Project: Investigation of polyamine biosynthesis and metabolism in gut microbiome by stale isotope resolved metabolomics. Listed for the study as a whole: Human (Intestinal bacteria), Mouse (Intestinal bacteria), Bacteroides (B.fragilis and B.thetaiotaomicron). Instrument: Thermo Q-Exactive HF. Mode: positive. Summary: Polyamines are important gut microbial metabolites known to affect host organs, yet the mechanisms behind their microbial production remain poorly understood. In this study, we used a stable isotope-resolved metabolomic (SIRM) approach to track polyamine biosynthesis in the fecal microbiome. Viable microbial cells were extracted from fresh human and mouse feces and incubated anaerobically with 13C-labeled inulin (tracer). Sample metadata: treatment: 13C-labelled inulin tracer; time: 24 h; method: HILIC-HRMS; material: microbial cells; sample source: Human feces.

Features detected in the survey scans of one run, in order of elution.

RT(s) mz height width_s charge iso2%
148 215.164 2.0e5 4 - -
148 90.092 2.0e5 4 - -
148 121.101 2.0e5 4 - -
148 319.284 2.0e5 4 - -
148 214.107 2.0e5 7 - -
148 125.096 2.0e5 17 - -
148 159.076 2.0e5 2 - -
148 131.070 2.0e5 4 - -
148 117.102 2.0e5 5 - -
148 388.127 2.8e5 3 - -
150 681.483 8.8e5 31 - -
150 423.147 7.9e5 16 1 -
150 150.067 3.6e5 4 - -
150 503.420 2.8e5 8 - -
150 611.184 2.8e5 12 - -
150 612.182 2.0e5 11 - -
151 74.061 2.5e6 3 - -
151 86.061 1.5e6 7 - -
152 268.104 2.1e6 7 1 12
152 175.071 1.6e6 21 - -
152 273.120 1.2e6 7 1 10
152 162.112 8.9e5 12 - -
152 157.061 7.0e5 12 - -
152 121.084 4.7e5 6 - -
152 196.009 3.8e5 3 - -
152 177.058 2.2e5 4 - -
152 271.114 2.2e5 7 - -
152 389.253 2.1e5 3 - -
152 131.049 2.1e5 7 - -
152 171.138 2.0e5 4 - -
152 334.478 2.0e5 4 - -
153 209.103 3.0e5 4 - -
153 132.097 2.7e5 5 - -
153 272.117 2.5e5 6 - -
153 273.003 2.0e5 11 - -
155 149.064 7.5e5 6 - -
155 132.097 2.9e5 6 - -
155 177.114 2.7e5 12 - -
155 127.050 6.2e5 15 - -
155 152.074 3.8e5 6 - -
